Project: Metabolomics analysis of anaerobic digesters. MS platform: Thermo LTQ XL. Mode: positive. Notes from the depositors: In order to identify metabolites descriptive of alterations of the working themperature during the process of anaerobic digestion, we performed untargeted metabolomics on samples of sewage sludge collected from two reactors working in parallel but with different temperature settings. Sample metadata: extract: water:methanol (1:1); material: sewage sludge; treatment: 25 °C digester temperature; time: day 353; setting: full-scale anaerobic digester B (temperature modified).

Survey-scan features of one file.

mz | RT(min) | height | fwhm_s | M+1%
64.015 | 17.84 | 3.6e5 | 4 | -
325.072 | 17.84 | 2.0e4 | 13 | -
164.079 | 17.84 | 1.3e4 | 37 | -
124.095 | 17.84 | 1.1e4 | 9 | -
83.060 | 17.84 | 8.5e3 | 15 | -
305.157 | 17.84 | 7.7e3 | 8 | -
411.321 | 17.85 | 9.5e3 | 17 | -
96.921 | 17.87 | 1.2e4 | 9 | -
105.042 | 17.87 | 1.1e4 | 23 | -
242.087 | 17.88 | 1.2e4 | 38 | -
164.140 | 17.90 | 1.6e4 | 29 | -
64.015 | 17.91 | 3.8e5 | 24 | -
164.106 | 17.91 | 6.1e4 | 15 | -
77.071 | 17.91 | 1.8e4 | 24 | -
114.091 | 17.91 | 1.5e4 | 22 | -
288.118 | 17.91 | 1.0e4 | 6 | -
192.141 | 17.93 | 5.8e4 | 173 | -
199.180 | 17.93 | 9.5e3 | 26 | -
223.005 | 17.93 | 8.5e3 | 9 | -
181.978 | 17.93 | 8.4e3 | 31 | -
200.042 | 17.93 | 8.4e3 | 9 | -
163.132 | 17.93 | 7.1e3 | 6 | -
120.966 | 17.94 | 3.9e4 | 20 | -
218.996 | 17.94 | 2.9e4 | 4 | -
268.103 | 17.94 | 1.2e4 | 35 | -
358.367 | 17.94 | 9.2e3 | 46 | -
289.112 | 17.94 | 8.2e3 | 22 | -
167.110 | 17.94 | 7.2e3 | 7 | -
146.094 | 17.96 | 1.5e4 | 17 | -
150.094 | 17.96 | 1.5e4 | 20 | -
164.100 | 17.96 | 1.4e4 | 17 | -
165.115 | 17.96 | 1.1e4 | 22 | -
131.162 | 17.96 | 9.3e3 | 12 | -
98.975 | 17.97 | 1.4e4 | 18 | -
286.119 | 17.99 | 2.2e4 | 5 | -
104.992 | 17.99 | 9.2e3 | 8 | -
287.116 | 18.00 | 7.7e4 | 4 | -
112.895 | 18.00 | 2.7e4 | 17 | -
414.320 | 18.00 | 2.1e4 | 6 | -
277.104 | 18.00 | 7.2e3 | 7 | -
136.940 | 18.02 | 1.0e5 | 106 | -
325.072 | 18.02 | 1.6e4 | 23 | -
277.478 | 18.03 | 1.1e4 | 7 | -
261.130 | 18.05 | 8.5e3 | 12 | -
166.116 | 18.05 | 7.3e3 | 7 | -
139.991 | 18.06 | 8.4e3 | 20 | -
184.045 | 18.08 | 1.2e4 | 39 | -
96.921 | 18.08 | 7.9e3 | 4 | -
163.132 | 18.08 | 7.3e3 | 9 | -
153.090 | 18.09 | 9.7e3 | 26 | -
200.018 | 18.11 | 1.6e4 | 11 | -
287.116 | 18.12 | 9.2e4 | 19 | 16
330.336 | 18.12 | 1.2e4 | 5 | -
168.122 | 18.12 | 1.2e4 | 9 | -
83.060 | 18.12 | 1.0e4 | 53 | -
459.350 | 18.12 | 9.9e3 | 13 | -
212.086 | 18.12 | 7.8e3 | 10 | -
164.106 | 18.14 | 5.3e4 | 6 | -
286.108 | 18.14 | 1.2e4 | 15 | -
199.001 | 18.14 | 8.7e3 | 40 | -
158.996 | 18.15 | 1.5e5 | 14 | -
499.374 | 18.15 | 7.1e3 | 8 | -
268.098 | 18.17 | 1.5e4 | 12 | -
61.047 | 18.17 | 1.4e4 | 23 | -
60.057 | 18.17 | 1.2e4 | 30 | -
105.042 | 18.17 | 8.9e3 | 15 | -
164.080 | 18.17 | 8.2e3 | 9 | -
81.044 | 18.17 | 8.1e3 | 9 | -
202.018 | 18.17 | 7.5e3 | 10 | -
167.110 | 18.17 | 7.1e3 | 5 | -
328.320 | 18.17 | 7.0e3 | 6 | -
268.096 | 18.18 | 2.3e4 | 8 | -
98.975 | 18.21 | 2.7e4 | 7 | -
164.121 | 18.21 | 8.8e3 | 5 | -
391.283 | 18.23 | 1.1e4 | 21 | -
302.305 | 18.23 | 9.7e3 | 37 | -
158.986 | 18.24 | 1.2e4 | 17 | -
124.095 | 18.24 | 1.2e4 | 6 | -
256.952 | 18.24 | 1.2e4 | 14 | -
524.305 | 18.24 | 1.1e4 | 41 | -
104.992 | 18.24 | 8.7e3 | 21 | -
112.896 | 18.26 | 1.8e4 | 11 | -
114.091 | 18.26 | 1.7e4 | 21 | -
243.287 | 18.26 | 1.4e4 | 31 | -
306.263 | 18.26 | 8.9e3 | 25 | -
131.162 | 18.26 | 8.5e3 | 38 | -
138.938 | 18.27 | 1.6e4 | 27 | -
406.202 | 18.27 | 9.5e3 | 11 | -
185.021 | 18.27 | 7.0e3 | 6 | -
74.096 | 18.29 | 1.3e5 | 21 | -
474.974 | 18.29 | 7.4e3 | 10 | -
98.975 | 18.32 | 1.5e4 | 8 | -
212.086 | 18.32 | 8.3e3 | 7 | -
325.072 | 18.33 | 1.6e4 | 16 | -
64.015 | 18.34 | 3.2e5 | 4 | -
146.093 | 18.34 | 2.7e4 | 6 | -
118.086 | 18.34 | 2.5e4 | 26 | -
98.975 | 18.34 | 1.6e4 | 4 | -
277.104 | 18.34 | 7.7e3 | 4 | -
163.132 | 18.34 | 7.3e3 | 8 | -
140.001 | 18.36 | 3.8e5 | 22 | -
150.094 | 18.36 | 7.8e3 | 6 | -
96.921 | 18.42 | 1.2e4 | 28 | -
200.042 | 18.42 | 9.6e3 | 7 | -
195.122 | 18.42 | 8.1e3 | 8 | -
164.104 | 18.43 | 2.4e4 | 30 | -
166.113 | 18.46 | 1.1e4 | 64 | -
98.975 | 18.48 | 1.5e4 | 21 | -
104.107 | 18.48 | 9.4e3 | 21 | -
158.001 | 18.48 | 7.6e3 | 9 | -
64.015 | 18.49 | 3.2e5 | 11 | -
158.985 | 18.49 | 2.1e4 | 19 | -
202.027 | 18.49 | 1.1e4 | 7 | -
107.055 | 18.49 | 1.1e4 | 6 | -
167.110 | 18.49 | 9.6e3 | 15 | -
207.159 | 18.49 | 8.8e3 | 47 | -
200.027 | 18.51 | 2.3e4 | 92 | -
77.071 | 18.51 | 1.8e4 | 35 | -
200.018 | 18.51 | 1.5e4 | 21 | -
286.106 | 18.51 | 1.4e4 | 17 | -
146.094 | 18.51 | 1.2e4 | 23 | -
391.224 | 18.51 | 8.4e3 | 10 | -
256.948 | 18.51 | 7.8e3 | 6 | -
158.987 | 18.52 | 1.2e4 | 5 | -
165.109 | 18.54 | 2.4e5 | 83 | -
455.347 | 18.54 | 1.6e4 | 55 | -
87.091 | 18.54 | 1.4e4 | 6 | -
286.119 | 18.55 | 2.0e4 | 10 | -
268.103 | 18.55 | 1.6e4 | 18 | -
82.970 | 18.55 | 1.2e4 | 225 | -
223.005 | 18.57 | 1.0e4 | 15 | -
218.033 | 18.58 | 1.2e5 | 53 | 11
81.987 | 18.58 | 4.5e4 | 55 | -
274.273 | 18.58 | 1.3e4 | 58 | -
202.018 | 18.60 | 9.2e3 | 9 | -
220.020 | 18.60 | 8.9e3 | 11 | -
193.143 | 18.60 | 8.5e3 | 14 | -
60.057 | 18.61 | 1.1e4 | 13 | -
104.992 | 18.61 | 1.0e4 | 12 | -
611.354 | 18.61 | 8.1e3 | 14 | -
411.321 | 18.63 | 1.0e4 | 19 | -
256.950 | 18.63 | 8.1e3 | 7 | -
118.086 | 18.64 | 2.6e4 | 133 | -
267.171 | 18.64 | 8.6e3 | 9 | -
358.367 | 18.64 | 7.2e3 | 7 | -
64.015 | 18.66 | 3.4e5 | 15 | -
158.012 | 18.66 | 7.4e4 | 64 | -
325.073 | 18.66 | 1.6e4 | 16 | -
199.180 | 18.66 | 1.1e4 | 26 | -
321.130 | 18.66 | 1.0e4 | 16 | -
141.005 | 18.66 | 9.9e3 | 67 | -
326.066 | 18.69 | 1.6e4 | 9 | -
124.086 | 18.69 | 1.1e4 | 37 | -
200.042 | 18.69 | 7.9e3 | 13 | -
391.284 | 18.70 | 1.2e4 | 53 | -
436.255 | 18.70 | 7.3e3 | 11 | -
164.079 | 18.72 | 1.5e4 | 21 | -
140.001 | 18.73 | 3.0e5 | 8 | -
479.276 | 18.73 | 3.3e4 | 61 | -
81.987 | 18.73 | 2.9e4 | 11 | -
105.042 | 18.73 | 1.3e4 | 8 | -
198.950 | 18.73 | 1.0e4 | 36 | -
167.110 | 18.73 | 8.1e3 | 5 | -
114.091 | 18.75 | 1.8e4 | 26 | -
286.106 | 18.75 | 1.8e4 | 18 | -
146.099 | 18.76 | 1.1e4 | 27 | -
144.981 | 18.78 | 4.1e4 | 75 | -
59.047 | 18.78 | 9.3e3 | 155 | -
256.946 | 18.78 | 8.6e3 | 8 | -
194.654 | 18.78 | 7.5e3 | 124 | -
164.140 | 18.79 | 1.5e4 | 40 | -
325.072 | 18.79 | 1.1e4 | 13 | -
146.095 | 18.79 | 9.5e3 | 9 | -
288.116 | 18.81 | 1.8e4 | 15 | -
183.047 | 18.81 | 1.7e4 | 45 | -
104.106 | 18.81 | 1.2e4 | 6 | -
241.528 | 18.81 | 1.2e4 | 30 | -
372.346 | 18.81 | 8.1e3 | 7 | -
138.938 | 18.82 | 1.7e4 | 5 | -
459.351 | 18.82 | 9.0e3 | 6 | -
139.990 | 18.82 | 8.7e3 | 55 | -
213.934 | 18.84 | 1.2e4 | 64 | -
524.305 | 18.84 | 1.0e4 | 32 | -
378.321 | 18.84 | 8.7e3 | 13 | -
286.121 | 18.85 | 1.6e4 | 12 | -
414.953 | 18.85 | 1.4e4 | 44 | -
256.952 | 18.85 | 8.1e3 | 20 | -
164.079 | 18.87 | 1.2e4 | 15 | -
104.992 | 18.87 | 8.9e3 | 12 | -
277.104 | 18.87 | 8.5e3 | 16 | -
158.001 | 18.87 | 7.8e3 | 7 | -
164.106 | 18.88 | 7.1e4 | 10 | -
109.076 | 18.88 | 9.4e3 | 21 | -
83.060 | 18.88 | 7.6e3 | 4 | -
81.987 | 18.90 | 3.0e4 | 4 | -
98.975 | 18.90 | 1.7e4 | 7 | -
81.044 | 18.93 | 1.0e4 | 18 | -
480.279 | 18.93 | 9.2e3 | 31 | -
158.983 | 18.94 | 1.1e4 | 8 | -
256.939 | 18.94 | 8.6e3 | 11 | -
398.002 | 18.94 | 8.4e3 | 13 | -
200.018 | 18.96 | 1.6e4 | 41 | -
330.336 | 18.96 | 1.1e4 | 9 | -
289.113 | 18.96 | 8.9e3 | 15 | -
302.305 | 18.96 | 7.9e3 | 5 | -
64.015 | 18.97 | 3.8e5 | 10 | -
286.107 | 18.97 | 1.6e4 | 24 | -
326.064 | 18.97 | 1.0e4 | 10 | -
306.263 | 18.97 | 9.5e3 | 19 | -
503.376 | 18.97 | 9.2e3 | 16 | -
168.122 | 18.97 | 7.3e3 | 12 | -
59.061 | 18.99 | 3.3e4 | 8 | -
124.086 | 18.99 | 1.4e4 | 14 | -
131.162 | 18.99 | 1.0e4 | 35 | -
59.073 | 18.99 | 8.0e3 | 74 | -
118.086 | 19.00 | 1.8e4 | 15 | -
267.172 | 19.00 | 1.1e4 | 39 | -
164.106 | 19.02 | 7.1e4 | 12 | -
193.143 | 19.02 | 8.3e3 | 9 | -
164.120 | 19.05 | 1.2e4 | 11 | -
365.157 | 19.05 | 9.0e3 | 6 | -
287.116 | 19.06 | 1.1e5 | 51 | 15
200.026 | 19.06 | 2.3e4 | 19 | -
223.005 | 19.06 | 7.5e3 | 22 | -
140.001 | 19.08 | 3.2e5 | 19 | -
64.015 | 19.08 | 3.0e5 | 9 | -
74.096 | 19.08 | 1.4e5 | 58 | -
204.015 | 19.08 | 1.7e4 | 33 | -
158.985 | 19.08 | 9.9e3 | 21 | -
165.109 | 19.09 | 2.6e5 | 29 | -
286.118 | 19.09 | 2.8e4 | 6 | -
464.306 | 19.09 | 9.0e3 | 13 | -
372.347 | 19.09 | 8.8e3 | 4 | -
212.086 | 19.09 | 8.3e3 | 9 | -
164.107 | 19.11 | 7.0e4 | 21 | -
546.399 | 19.11 | 1.5e4 | 56 | -
286.107 | 19.11 | 1.3e4 | 6 | -
391.224 | 19.11 | 1.1e4 | 6 | -
406.202 | 19.11 | 1.0e4 | 8 | -
208.990 | 19.12 | 8.3e3 | 6 | -
158.987 | 19.14 | 1.3e4 | 17 | -
155.154 | 19.14 | 1.0e4 | 57 | -
146.094 | 19.14 | 1.0e4 | 6 | -
524.305 | 19.15 | 9.9e3 | 13 | -
120.966 | 19.17 | 2.7e4 | 6 | -
165.115 | 19.17 | 1.3e4 | 59 | -
200.019 | 19.18 | 1.2e4 | 9 | -
164.117 | 19.20 | 2.3e4 | 7 | -
278.955 | 19.20 | 1.4e4 | 24 | -
268.097 | 19.21 | 2.0e4 | 6 | 26
164.096 | 19.21 | 9.7e3 | 20 | -
325.072 | 19.23 | 1.7e4 | 19 | -
166.114 | 19.23 | 1.5e4 | 48 | -
199.001 | 19.23 | 9.0e3 | 33 | -
164.124 | 19.23 | 8.3e3 | 6 | -
87.091 | 19.23 | 7.0e3 | 8 | -
114.091 | 19.25 | 1.2e4 | 9 | -
372.347 | 19.27 | 8.2e3 | 9 | -
241.528 | 19.27 | 8.0e3 | 18 | -
199.180 | 19.28 | 1.0e4 | 58 | -
163.132 | 19.28 | 7.9e3 | 7 | -
305.087 | 19.28 | 7.4e3 | 9 | -
105.042 | 19.30 | 1.1e4 | 39 | -
104.992 | 19.32 | 8.4e3 | 20 | -
64.015 | 19.34 | 2.8e5 | 7 | -
268.097 | 19.34 | 1.5e4 | 18 | -
200.026 | 19.36 | 2.0e4 | 22 | -
112.896 | 19.36 | 1.3e4 | 8 | -
288.117 | 19.37 | 1.2e4 | 7 | -
164.126 | 19.37 | 7.0e3 | 9 | -
286.118 | 19.39 | 2.7e4 | 6 | -
118.086 | 19.39 | 2.5e4 | 9 | -
212.086 | 19.39 | 7.3e3 | 18 | -
378.321 | 19.39 | 7.2e3 | 4 | -
330.336 | 19.40 | 1.2e4 | 18 | -
164.119 | 19.43 | 1.1e4 | 4 | -
277.104 | 19.43 | 9.2e3 | 17 | -
81.987 | 19.45 | 4.1e4 | 39 | -
198.950 | 19.45 | 8.6e3 | 15 | -
165.109 | 19.46 | 2.4e5 | 9 | -
364.091 | 19.46 | 2.0e4 | 22 | -
302.305 | 19.46 | 1.3e4 | 38 | -
81.044 | 19.46 | 1.1e4 | 9 | -
114.091 | 19.48 | 1.6e4 | 5 | -
326.068 | 19.48 | 1.1e4 | 4 | -
167.110 | 19.49 | 8.4e3 | 23 | -
140.001 | 19.51 | 2.9e5 | 22 | -
325.072 | 19.51 | 1.6e4 | 16 | -
414.953 | 19.54 | 9.1e3 | 12 | -
136.940 | 19.55 | 6.5e4 | 4 | -
98.975 | 19.58 | 1.3e4 | 14 | -
104.992 | 19.58 | 1.1e4 | 47 | -
358.367 | 19.58 | 9.6e3 | 40 | -
158.984 | 19.60 | 1.1e4 | 24 | -
524.305 | 19.60 | 1.1e4 | 22 | -
146.094 | 19.60 | 8.5e3 | 6 | -
212.086 | 19.60 | 7.7e3 | 12 | -
181.028 | 19.61 | 2.8e5 | 37 | -
64.015 | 19.61 | 2.8e5 | 9 | -
118.086 | 19.61 | 1.8e4 | 7 | -
77.071 | 19.61 | 1.1e4 | 15 | -
87.091 | 19.61 | 7.8e3 | 15 | -
166.113 | 19.63 | 1.7e4 | 8 | -
289.112 | 19.63 | 9.0e3 | 16 | -
200.019 | 19.64 | 1.1e4 | 8 | -
112.895 | 19.66 | 1.7e4 | 12 | -
204.015 | 19.66 | 1.3e4 | 27 | -
406.202 | 19.67 | 8.7e3 | 17 | -
64.015 | 19.69 | 2.6e5 | 8 | -
286.108 | 19.69 | 2.3e4 | 6 | -
286.121 | 19.69 | 1.8e4 | 24 | -
146.094 | 19.69 | 1.8e4 | 4 | -
288.117 | 19.69 | 1.4e4 | 24 | -
164.123 | 19.69 | 8.9e3 | 20 | -
114.091 | 19.70 | 1.6e4 | 21 | -
164.140 | 19.70 | 1.4e4 | 34 | -
83.060 | 19.70 | 1.0e4 | 17 | -
61.047 | 19.70 | 8.1e3 | 22 | -
109.076 | 19.70 | 7.1e3 | 16 | -
146.093 | 19.72 | 1.9e4 | 12 | -
200.019 | 19.72 | 1.4e4 | 7 | -
200.027 | 19.72 | 9.7e3 | 24 | -
164.092 | 19.72 | 7.6e3 | 7 | -
165.109 | 19.73 | 2.5e5 | 16 | -
81.987 | 19.73 | 3.2e4 | 15 | -
166.116 | 19.75 | 9.3e3 | 10 | -
261.131 | 19.75 | 7.3e3 | 6 | -
207.159 | 19.78 | 9.8e3 | 58 | -
136.940 | 19.79 | 6.6e4 | 73 | -
64.015 | 19.81 | 2.2e5 | 4 | -
167.110 | 19.81 | 1.2e4 | 22 | -
80.993 | 19.82 | 9.9e3 | 28 | -
391.284 | 19.82 | 9.4e3 | 20 | -
64.015 | 19.85 | 3.1e5 | 4 | -
81.987 | 19.85 | 3.3e4 | 24 | -
158.984 | 19.85 | 1.1e4 | 7 | -
524.305 | 19.85 | 8.1e3 | 19 | -
326.068 | 19.88 | 1.8e4 | 18 | -
200.027 | 19.88 | 8.7e3 | 4 | -
77.071 | 19.90 | 1.6e4 | 29 | -
243.287 | 19.90 | 1.1e4 | 43 | -
330.336 | 19.90 | 8.3e3 | 20 | -
287.116 | 19.91 | 1.1e5 | 55 | -
155.154 | 19.91 | 1.1e4 | 10 | -
83.060 | 19.91 | 9.8e3 | 18 | -
117.113 | 19.93 | 1.2e4 | 14 | -
316.001 | 19.93 | 9.0e3 | 17 | -
289.113 | 19.93 | 8.0e3 | 24 | -
196.952 | 19.94 | 7.6e4 | 27 | -
105.042 | 19.94 | 8.2e3 | 15 | -
167.963 | 19.94 | 7.9e3 | 22 | -
81.044 | 19.94 | 7.5e3 | 11 | -
146.094 | 19.96 | 1.8e4 | 6 | -
114.091 | 19.96 | 1.8e4 | 13 | -
328.321 | 19.97 | 8.8e3 | 8 | -
140.001 | 19.99 | 2.2e5 | 48 | -
164.093 | 19.99 | 8.5e3 | 6 | -
325.073 | 20.00 | 2.1e4 | 24 | -
184.045 | 20.00 | 9.6e3 | 14 | -
74.096 | 20.02 | 1.2e5 | 117 | -
112.895 | 20.02 | 2.5e4 | 19 | -
268.097 | 20.02 | 2.3e4 | 36 | -
164.098 | 20.02 | 1.4e4 | 17 | -
223.005 | 20.02 | 8.1e3 | 8 | -
288.117 | 20.03 | 9.7e3 | 5 | -
286.120 | 20.05 | 1.8e4 | 21 | -
286.106 | 20.06 | 1.5e4 | 55 | -
391.284 | 20.06 | 1.0e4 | 4 | -
61.047 | 20.06 | 8.7e3 | 20 | -
267.171 | 20.08 | 9.1e3 | 20 | -
164.124 | 20.09 | 1.2e4 | 14 | -
79.990 | 20.09 | 7.4e3 | 7 | -
325.072 | 20.11 | 1.7e4 | 12 | -
64.015 | 20.12 | 2.8e5 | 26 | -
164.140 | 20.12 | 9.0e3 | 4 | -
176.139 | 20.14 | 1.5e4 | 9 | -
414.953 | 20.14 | 1.2e4 | 5 | -
109.076 | 20.14 | 8.8e3 | 35 | -
193.142 | 20.14 | 7.9e3 | 47 | -
120.966 | 20.15 | 2.0e4 | 29 | -
158.985 | 20.15 | 1.1e4 | 6 | -
105.042 | 20.15 | 9.9e3 | 43 | -
139.990 | 20.15 | 7.2e3 | 15 | -
153.090 | 20.15 | 7.1e3 | 12 | -
287.116 | 20.17 | 1.1e5 | 41 | -
325.072 | 20.18 | 1.6e4 | 27 | -
60.057 | 20.18 | 1.1e4 | 14 | -
172.152 | 20.18 | 7.6e3 | 8 | -
195.122 | 20.18 | 7.3e3 | 13 | -
166.116 | 20.20 | 8.5e3 | 18 | -
80.993 | 20.20 | 7.9e3 | 15 | -
302.305 | 20.21 | 1.2e4 | 8 | -
503.376 | 20.21 | 1.1e4 | 8 | -
96.921 | 20.21 | 1.0e4 | 88 | -
200.026 | 20.21 | 9.8e3 | 13 | -
141.005 | 20.21 | 7.5e3 | 24 | -
82.970 | 20.23 | 1.1e4 | 42 | -
83.060 | 20.23 | 9.4e3 | 9 | -
164.106 | 20.24 | 6.6e4 | 4 | -
286.107 | 20.24 | 1.8e4 | 17 | -
